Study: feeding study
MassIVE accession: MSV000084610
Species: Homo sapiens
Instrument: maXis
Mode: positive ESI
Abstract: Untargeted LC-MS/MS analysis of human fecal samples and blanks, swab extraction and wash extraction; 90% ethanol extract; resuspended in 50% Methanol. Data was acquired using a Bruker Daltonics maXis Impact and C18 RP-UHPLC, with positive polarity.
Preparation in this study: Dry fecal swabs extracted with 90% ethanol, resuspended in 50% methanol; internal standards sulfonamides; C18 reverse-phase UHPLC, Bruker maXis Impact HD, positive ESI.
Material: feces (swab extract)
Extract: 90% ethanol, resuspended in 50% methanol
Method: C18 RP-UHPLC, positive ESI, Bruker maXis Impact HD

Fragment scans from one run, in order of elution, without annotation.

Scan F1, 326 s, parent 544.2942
97.0632:8 123.0396:7 123.0764:6 162.1088:100 163.1116:12 171.1447:16 180.0991:7 209.0750:8 341.1833:6 400.2149:7 418.2054:8 420.2171:10 485.2207:9 541.1149:5

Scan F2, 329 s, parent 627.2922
345.1741:76 346.1776:18 407.0890:18 409.0835:16 411.0830:14 427.0952:12 470.2566:100 471.2613:28 532.1671:39 533.1749:15 534.1653:29 536.1692:18 595.3365:70 596.3375:21

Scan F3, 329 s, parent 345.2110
97.0622:20 105.0300:12 123.0791:17 146.0574:18 161.0668:18 162.1077:19 185.0801:12 187.0834:15 206.0660:13 219.0713:22 284.1947:34 285.1905:100 286.1947:19 345.2105:26

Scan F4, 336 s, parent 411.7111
93.0678:4 95.0470:6 95.0849:4 123.0378:5 123.0781:9 125.0031:9 179.1020:6 180.0983:19 209.0730:6 237.1046:4 272.1243:5 305.1633:4 315.1475:5 409.2265:100

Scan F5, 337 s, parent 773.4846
123.0392:18 123.0780:15 137.0546:10 181.0812:12 197.0763:16 211.0904:14 255.1141:11 323.2309:55 325.1539:12 351.2248:19 369.2368:100 370.2378:28 387.1881:12 387.2452:16

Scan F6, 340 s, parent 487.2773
103.0370:5 123.0786:3 133.0994:2 162.1100:100 163.1137:12 209.0771:2 326.1731:4 344.1821:3 428.2064:11 429.2081:4

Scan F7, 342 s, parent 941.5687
309.2536:3 355.2594:6 373.2684:11 391.2787:7 453.3313:15 454.3351:4 471.3413:7 472.3456:2 551.2968:100 552.3009:38 553.2993:12 554.3019:2

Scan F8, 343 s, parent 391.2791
145.0992:45 147.1146:88 159.1151:19 161.1303:21 199.1452:29 211.1457:17 213.1612:30 307.2385:23 309.2531:15 325.2490:100 326.2516:28 335.2331:20 353.2428:28 371.2519:19

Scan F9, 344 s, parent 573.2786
97.0632:7 123.0397:6 123.0778:16 137.0544:6 139.0721:6 162.1102:100 181.0840:8 453.3302:24 454.3322:8 475.3134:55 476.3124:20 493.3217:40 494.3240:16 511.2416:10

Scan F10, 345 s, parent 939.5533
371.2536:3 453.3305:13 454.3338:4 471.3411:5 551.2969:100 552.3000:33 553.2990:10

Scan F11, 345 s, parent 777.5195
147.1142:3 307.2405:4 325.2487:36 326.2503:8 335.2325:5 353.2435:18 354.2463:6 355.2574:3 371.2528:100 372.2566:27 373.2642:5 389.2628:20 390.2655:6 551.2976:3

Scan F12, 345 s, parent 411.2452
95.0476:4 95.0841:5 107.0837:9 119.0836:79 125.0035:44 133.0636:4 135.0778:14 180.0987:15 194.0470:4 209.0714:5 319.1794:12 328.1532:5 333.1995:4 411.2448:100

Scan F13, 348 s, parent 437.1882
109.1003:12 123.0390:15 123.0779:10 137.0936:14 139.1096:11 143.0835:12 161.1311:15 165.0877:10 179.1009:13 193.0798:16 194.0757:11 398.3152:11 435.2650:11 437.1878:100

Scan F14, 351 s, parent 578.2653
97.0625:3 123.0398:4 123.0785:4 171.1107:2 181.0816:2 251.0834:2 335.2116:4 363.2073:2 379.2003:11 407.1950:100 408.1966:23 409.1938:8 533.2054:13 534.2106:3

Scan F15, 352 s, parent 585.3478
85.0272:12 123.0406:27 123.0778:25 137.0564:14 181.0799:20 209.0781:15 223.0893:19 237.1082:16 267.1149:13 283.1119:13 295.1491:12 363.2491:21 528.3106:14 585.3503:100

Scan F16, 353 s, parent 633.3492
85.0288:10 97.0646:8 123.0395:14 123.0789:8 130.0853:15 144.1006:15 179.0645:7 181.0811:10 183.0617:14 195.0961:9 197.0764:10 329.1503:8 411.2517:8 633.3483:100

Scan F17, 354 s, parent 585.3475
85.0270:28 123.0381:18 123.0786:15 137.0545:14 162.1109:9 195.0972:10 197.0765:12 209.0757:16 237.1072:12 251.1235:11 311.1424:12 363.2505:15 546.3578:14 585.3498:100

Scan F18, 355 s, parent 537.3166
95.0847:16 123.0400:28 137.0555:16 162.1089:22 165.0870:21 179.0660:17 179.1020:18 181.0831:19 191.1778:24 193.0826:18 221.1105:22 237.1066:28 293.1334:19 537.3170:100

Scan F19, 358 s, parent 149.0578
77.0376:26 95.0475:13 105.0323:100 106.0362:8 149.0574:18

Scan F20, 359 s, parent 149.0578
77.0374:38 78.0408:2 95.0479:14 105.0324:100 106.0357:8 149.0579:12

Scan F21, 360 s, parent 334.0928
105.0321:45 106.0353:4 149.0580:100 150.0615:10 160.9897:7 178.9999:7 197.0102:8 215.0204:6

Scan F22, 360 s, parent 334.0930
105.0322:50 106.0354:2 149.0580:100 150.0614:10 160.9896:7 179.0002:6 197.0103:6 215.0206:5

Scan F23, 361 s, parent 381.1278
95.0839:8 109.0633:12 109.1008:9 121.1009:9 123.0391:10 123.0780:22 145.0993:7 149.0574:17 149.1330:9 165.0881:10 181.0825:9 195.0967:9 237.1085:13 381.1271:100

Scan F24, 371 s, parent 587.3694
85.0281:20 97.0644:7 123.0412:16 123.0793:8 130.0849:7 144.1020:9 197.0775:12 209.0772:8 223.0927:8 267.1207:8 329.1546:7 365.2661:28 366.2694:8 587.3688:100

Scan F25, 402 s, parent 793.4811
89.0589:3 123.0803:3 133.0859:5 137.0565:4 181.0835:4 321.2420:38 322.2424:9 323.1483:4 365.1382:5 453.2113:3 455.2274:7 471.3494:18 472.3561:6 793.4777:100

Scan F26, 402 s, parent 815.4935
123.0405:2 133.0842:2 163.0750:13 164.0792:2 177.1112:3 197.0792:2 209.0781:3 345.1518:2 471.3493:100 472.3536:30 473.3529:6 812.5443:2 815.4913:44

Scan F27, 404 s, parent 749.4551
89.0594:3 123.0428:2 123.0804:3 133.0876:4 177.1128:4 181.0846:3 209.0780:3 247.2098:3 255.1180:3 291.2326:3 365.1385:6 407.2032:3 471.3570:5 749.4506:100

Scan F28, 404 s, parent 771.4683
97.0641:6 123.0425:14 123.0808:6 133.0854:10 137.0581:6 181.0841:7 197.0782:10 209.0801:8 223.0955:7 237.1113:7 295.1529:7 471.3496:42 472.3536:12 771.4656:100

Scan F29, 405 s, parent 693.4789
123.0413:2 123.0809:2 181.0852:2 197.0787:1 209.0787:1 223.0940:2 329.1584:1 351.1793:1 353.1567:1 365.1381:4 691.3975:2 691.4705:1 691.8976:1 693.4796:100

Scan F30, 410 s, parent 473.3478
107.0849:1 121.1024:1 135.1171:2 149.0963:2 175.1484:2 189.1644:4 217.1585:2 235.1706:5 263.1643:2 271.2070:2 317.2121:4 318.2173:2 471.3488:32 473.3477:100

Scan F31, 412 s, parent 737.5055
97.0651:3 123.0418:3 123.0803:4 137.0581:3 181.0839:3 195.1001:3 197.0803:3 209.0786:3 255.1204:3 734.4449:3 734.9485:4 735.3834:3 735.4409:3 737.5073:100

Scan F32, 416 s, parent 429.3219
95.0856:2 123.0803:3 137.0956:1 139.0771:1 149.0974:1 151.0757:40 152.0794:3 165.0909:3 177.0910:4 191.1078:17 192.1105:2 205.1235:7 209.0815:1 429.3202:100

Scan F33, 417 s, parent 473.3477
97.0642:2 123.0429:2 123.0825:2 135.1187:2 165.0921:14 175.1477:2 177.1635:2 189.1650:2 209.0769:2 211.0943:1 235.1669:2 470.3377:4 471.3486:13 473.3475:100

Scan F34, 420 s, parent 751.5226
123.0408:1 137.0586:1 357.2820:1 749.5068:1 751.5224:100

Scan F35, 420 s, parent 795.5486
795.5488:100

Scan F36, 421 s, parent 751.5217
123.0416:1 357.2801:1 751.5220:100

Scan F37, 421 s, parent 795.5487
137.0591:1 795.5483:100

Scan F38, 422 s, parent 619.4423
477.9887:1 540.0081:2 558.0178:1 619.4424:100

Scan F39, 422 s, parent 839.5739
89.0607:1 123.0404:1 181.0861:1 197.0796:1 255.1233:1 469.3413:1 839.5745:100

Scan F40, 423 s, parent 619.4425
540.0085:1 558.0190:1 619.4426:100

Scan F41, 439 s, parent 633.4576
97.0654:2 123.0421:3 123.0802:2 137.0590:2 163.0736:2 181.0848:3 183.0614:2 197.0781:3 209.0773:2 211.0946:2 237.1121:2 329.1586:3 631.3395:2 633.4581:100

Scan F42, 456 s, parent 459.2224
107.0851:11 109.1004:13 121.1018:11 123.0417:20 123.0793:11 137.0590:14 139.0752:11 165.0903:38 179.0677:11 181.0842:11 197.0788:15 237.1103:10 255.1210:14 457.3533:100

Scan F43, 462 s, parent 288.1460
99.0080:17 113.0233:23 131.0347:31 147.0657:34 149.0445:25 151.0247:15 161.0273:16 171.0477:32 173.0275:33 173.0634:100 175.0429:85 187.0431:67 189.0581:56 191.0378:15

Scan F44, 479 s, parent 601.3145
123.0427:15 123.0792:8 179.0678:14 197.0798:13 209.0795:11 259.0340:12 267.1221:8 315.0972:40 316.1030:10 329.1604:17 499.2470:14 527.2395:16 545.2507:16 601.3147:100

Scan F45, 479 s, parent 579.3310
123.0806:8 162.9794:10 180.9910:58 193.0829:7 195.0989:6 216.9921:13 219.0061:10 235.0014:34 237.0539:10 244.9855:25 262.9961:100 263.9987:14 319.0609:18 449.1967:7

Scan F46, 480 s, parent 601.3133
123.0409:8 137.0593:8 179.0683:19 181.0847:11 259.0359:17 295.1529:9 315.0994:50 329.1579:12 341.1594:9 471.1776:13 499.2457:15 527.2383:20 545.2531:15 601.3137:100

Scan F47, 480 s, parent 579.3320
152.9937:9 162.9779:7 180.9898:63 216.9918:11 219.0056:13 235.0018:41 237.0531:11 244.9852:18 262.9963:100 264.0002:10 295.1516:6 319.0596:13 329.1582:7 449.1995:11

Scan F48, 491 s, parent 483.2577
123.0418:99 123.0804:51 137.0586:38 181.0845:72 193.0840:34 195.0980:44 197.0771:42 209.0791:43 223.0967:35 237.1110:100 267.1208:37 277.1436:40 295.1522:42 481.3546:38

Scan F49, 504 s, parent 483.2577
123.0409:100 123.0802:25 137.0595:27 137.0958:27 179.0690:27 179.1046:33 181.0843:55 193.0850:29 197.0802:26 209.0790:57 221.1127:32 223.0940:37 237.1113:73 481.3564:100

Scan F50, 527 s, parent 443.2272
95.0857:6 109.1008:8 123.0413:15 123.0806:7 149.0969:7 164.0829:6 165.0912:41 197.0784:8 205.1238:7 235.1690:6 237.1109:7 287.2391:13 428.3665:12 441.3750:100

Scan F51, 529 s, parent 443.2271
123.0417:35 123.0808:25 149.0951:12 165.0909:100 180.1024:14 181.0858:14 183.0642:15 197.0794:12 209.0802:15 223.0944:12 237.1128:17 255.1198:15 428.3665:18 441.3750:36

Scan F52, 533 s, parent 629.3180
123.0416:96 123.0805:48 137.0572:48 181.0840:57 193.0848:38 197.0789:48 209.0785:49 251.1257:31 255.1225:46 267.1211:38 311.1465:54 329.1595:100 341.1573:47 369.1893:35

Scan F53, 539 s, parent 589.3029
123.0421:17 123.0814:10 137.0580:14 181.0828:14 195.1001:9 197.0793:16 209.0806:12 237.1111:9 255.1201:13 299.1378:10 301.1561:100 302.1597:19 329.1597:16 587.4634:12

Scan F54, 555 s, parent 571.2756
123.0412:100 123.0803:37 137.0573:55 179.0671:33 181.0834:54 183.0628:44 195.1026:39 197.0796:61 209.0785:34 237.1106:46 253.1068:35 267.1226:38 311.1489:38 329.1598:72

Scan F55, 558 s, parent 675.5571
123.0422:28 123.0812:14 135.1170:17 137.0576:16 147.1173:16 181.0828:14 197.0793:15 209.0782:15 255.1193:15 329.1576:24 355.2652:57 356.2689:18 357.2804:100 358.2840:29

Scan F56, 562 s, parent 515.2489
123.0414:100 123.0794:55 137.0574:67 181.0846:54 183.0627:43 195.0997:44 197.0794:53 209.0782:46 211.0943:43 223.0937:46 237.1113:56 256.2661:59 271.1177:39 283.2632:61

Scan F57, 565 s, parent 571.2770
97.0645:29 123.0418:100 137.0568:39 181.0846:49 195.0991:38 197.0798:38 209.0790:50 223.0961:30 237.1111:39 255.1200:29 295.1520:34 311.1482:30 325.1641:30 329.1584:63

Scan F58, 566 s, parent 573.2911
123.0419:100 123.0815:56 137.0571:53 139.0748:46 181.0849:66 195.1005:40 197.0787:51 209.0793:43 237.1100:60 255.1216:51 267.1200:52 311.1468:49 329.1583:79 571.4729:82

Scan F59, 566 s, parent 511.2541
123.0419:100 123.0800:59 137.0569:35 179.0697:38 181.0839:51 193.0840:42 195.0993:44 209.0786:46 223.0940:45 237.1103:48 256.2660:38 267.1223:41 283.2653:35 295.1519:40

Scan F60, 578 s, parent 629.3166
123.0415:87 123.0797:40 137.0575:60 181.0852:39 195.0992:52 197.0797:55 209.0790:60 237.1117:47 255.1225:59 323.1490:50 325.1635:39 329.1590:100 341.1598:43 627.4904:42

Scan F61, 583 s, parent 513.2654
123.0412:100 123.0803:59 137.0564:45 179.0677:41 181.0845:71 183.0618:40 193.0840:51 195.0993:43 197.0793:69 209.0796:64 237.1106:60 251.1260:49 255.1212:47 267.1209:60

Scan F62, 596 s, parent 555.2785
97.0645:48 123.0415:100 123.0803:85 137.0564:76 139.0754:49 181.0833:87 195.1001:66 209.0792:76 223.0939:53 237.1110:84 251.1267:56 255.1221:54 295.1512:62 555.2795:47

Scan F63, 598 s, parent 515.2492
113.0598:42 123.0425:100 123.0798:84 137.0569:62 137.0965:44 181.0845:60 183.0625:42 195.1002:55 197.0778:38 209.0798:49 237.1115:45 251.1259:37 255.1216:58 283.2656:36

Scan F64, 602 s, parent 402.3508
109.0648:6 121.1012:5 123.0428:12 136.0518:32 137.0595:100 138.0667:51 139.0716:7 149.0965:7 150.0676:19 163.0753:14 177.0913:100 178.0952:14 191.1070:7 402.3501:60

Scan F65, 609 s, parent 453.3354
109.0649:10 109.1009:12 123.0416:13 123.0805:27 123.1165:10 124.0867:16 139.0742:10 187.0365:100 193.0849:15 209.0793:19 223.0940:11 237.1090:13 267.1227:11 453.3380:11

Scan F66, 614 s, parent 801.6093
115.0759:4 117.0907:10 123.0420:10 123.0805:7 175.1333:7 181.0842:6 197.0798:5 209.0792:6 221.1151:4 237.1097:6 255.1197:5 369.1861:5 443.2297:5 801.6092:100

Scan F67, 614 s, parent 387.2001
81.0703:9 95.0848:11 97.0646:60 109.0645:100 109.1015:8 121.1010:9 123.0804:23 135.1165:7 159.1157:7 173.1318:6 177.1283:8 255.1209:9 367.3383:11 385.3480:38

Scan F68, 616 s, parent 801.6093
99.0791:5 115.0758:7 117.0909:11 123.0419:8 123.0802:5 175.1331:8 195.0991:5 197.0793:6 209.0802:5 237.1109:6 369.1871:5 387.1979:5 416.3661:9 801.6094:100

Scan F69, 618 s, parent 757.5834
99.0802:3 115.0743:3 117.0905:3 123.0408:5 123.0818:3 137.0581:4 181.0833:5 197.0791:5 237.1107:4 255.1210:4 385.3473:5 416.3652:14 417.3705:4 757.5826:100

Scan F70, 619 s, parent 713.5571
123.0420:6 123.0808:5 137.0572:3 151.0736:3 195.1005:3 197.0798:3 209.0804:4 223.0947:3 237.1094:4 255.1209:3 329.1595:3 416.3665:17 417.3688:6 713.5573:100

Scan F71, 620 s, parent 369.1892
109.1010:34 121.1017:35 123.0409:48 123.0801:100 123.1163:35 124.0880:35 137.0976:32 139.0765:48 179.0669:48 181.0843:34 183.0626:49 209.0786:30 237.1094:59 295.1514:30

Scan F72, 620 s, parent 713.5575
123.0414:3 123.0796:3 181.0838:3 197.0796:2 209.0791:2 223.0934:3 237.1114:4 295.1523:3 311.1491:3 369.1879:2 381.1900:2 416.3663:16 417.3704:4 713.5555:100

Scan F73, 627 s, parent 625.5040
123.0419:4 123.0803:4 181.0827:4 195.1004:4 209.0788:3 237.1103:3 325.1625:3 475.9941:3 477.9890:5 540.0057:10 558.0132:3 622.0309:63 623.0325:23 625.5036:100

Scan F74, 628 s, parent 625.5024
97.0643:3 123.0421:6 123.0803:4 137.0581:4 237.1111:3 311.1462:3 323.1496:4 455.9891:3 477.9908:3 540.0118:7 558.0195:3 622.0306:56 623.0338:19 625.5039:100

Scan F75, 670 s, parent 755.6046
117.0910:4 123.0429:3 123.0826:3 137.0560:3 139.0764:3 179.1054:4 195.0980:5 197.0773:4 211.0929:3 223.0952:4 237.1094:3 255.1214:4 387.2027:4 755.6035:100

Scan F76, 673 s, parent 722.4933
439.2042:14 440.2093:3 495.2686:80 496.2719:26 551.3302:100 552.3339:33 553.3377:7 607.3925:83 608.3973:35 609.3992:6 663.4549:64 664.4578:29 665.4581:7 685.4381:15

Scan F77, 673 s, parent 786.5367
124.0867:100 125.0905:9 439.2121:5 440.2049:5 495.2701:29 496.2737:12 551.3292:43 552.3338:18 607.3933:48 608.3962:22 663.4562:37 664.4589:15 665.4576:5 783.6295:5

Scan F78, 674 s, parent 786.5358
123.0806:5 124.0867:100 125.0905:9 439.2026:8 495.2679:31 496.2695:9 551.3290:46 552.3345:17 607.3936:46 608.3951:20 663.4553:39 664.4609:19 665.4600:4 783.6204:5

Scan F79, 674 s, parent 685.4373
99.0442:4 123.0410:4 123.0800:5 124.0861:4 179.1057:3 195.0990:4 223.0943:4 267.1195:3 283.2638:4 329.1556:6 341.1572:4 367.1740:4 381.1902:4 685.4374:100

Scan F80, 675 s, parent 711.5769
97.0646:3 123.0410:3 123.0793:7 124.0874:4 137.0951:4 195.0992:3 209.0768:3 237.1084:3 251.1238:3 295.1502:3 353.1593:3 385.1812:3 387.1967:3 711.5773:100

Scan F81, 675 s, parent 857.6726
99.0791:2 115.0725:2 117.0909:7 123.0810:3 133.0867:2 157.0868:3 175.1336:5 197.0797:2 233.1768:4 237.1086:3 283.2630:3 284.2704:3 309.2859:3 857.6710:100

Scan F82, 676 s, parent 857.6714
97.0647:2 99.0802:2 108.0867:2 115.0744:3 117.0902:5 123.0410:2 123.0815:2 137.0999:2 175.1324:3 195.0999:3 209.0779:2 283.2663:5 284.2654:2 857.6716:100

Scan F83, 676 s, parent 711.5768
115.0757:3 123.0404:4 123.0800:6 124.0861:4 137.0581:3 139.0753:4 237.1094:4 251.1262:3 255.1203:4 295.1549:5 311.1516:4 381.1883:3 709.5690:3 711.5768:100

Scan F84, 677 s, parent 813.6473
115.0748:2 117.0929:3 123.0424:3 123.0808:3 123.1172:2 139.0766:2 181.0847:2 197.0789:2 209.0793:3 223.0962:3 233.1754:2 283.2660:6 284.2673:2 813.6458:100

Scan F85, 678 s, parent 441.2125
97.0652:23 109.0667:12 109.1017:16 121.1013:14 123.0413:27 123.0810:55 124.0870:100 125.0602:13 139.0743:26 179.0662:16 193.1225:14 209.0769:13 237.1103:29 255.1187:17

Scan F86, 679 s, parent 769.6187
97.0642:3 123.0413:4 123.0795:4 137.0564:3 179.1060:2 181.0841:3 195.0994:2 197.0778:2 237.1120:3 253.1037:2 369.1858:2 385.1798:3 387.1969:2 769.6184:100

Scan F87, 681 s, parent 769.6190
101.0588:1 115.0764:1 123.0413:3 123.0801:3 137.0575:4 137.0986:1 209.0784:2 237.1107:2 255.1225:2 284.2687:2 309.1694:1 369.1904:1 767.6115:2 769.6183:100

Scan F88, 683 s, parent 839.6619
117.0906:8 123.0793:8 153.0950:3 169.0848:3 175.1320:4 179.1052:3 209.0797:3 283.1168:3 283.2649:5 310.2823:3 437.2194:2 439.2273:2 441.2134:2 839.6616:100

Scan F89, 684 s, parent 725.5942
97.0635:2 123.0801:2 124.0883:2 195.0995:2 283.2618:2 495.2698:7 496.2805:3 551.3305:8 552.3320:3 607.3942:6 608.3949:4 663.4528:5 664.4602:3 725.5922:100

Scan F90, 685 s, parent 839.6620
97.0646:3 99.0805:2 115.0748:3 123.0790:2 169.0871:2 175.1356:3 193.0867:3 197.0804:3 233.1772:3 284.2696:2 309.2773:3 425.2196:2 443.2231:2 839.6610:100

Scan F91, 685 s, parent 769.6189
109.0643:1 111.0798:1 124.0851:1 153.0922:1 179.0698:1 181.0862:1 209.0796:1 223.0913:1 237.1077:1 283.2639:2 284.2648:1 309.2821:2 409.2214:1 769.6191:100
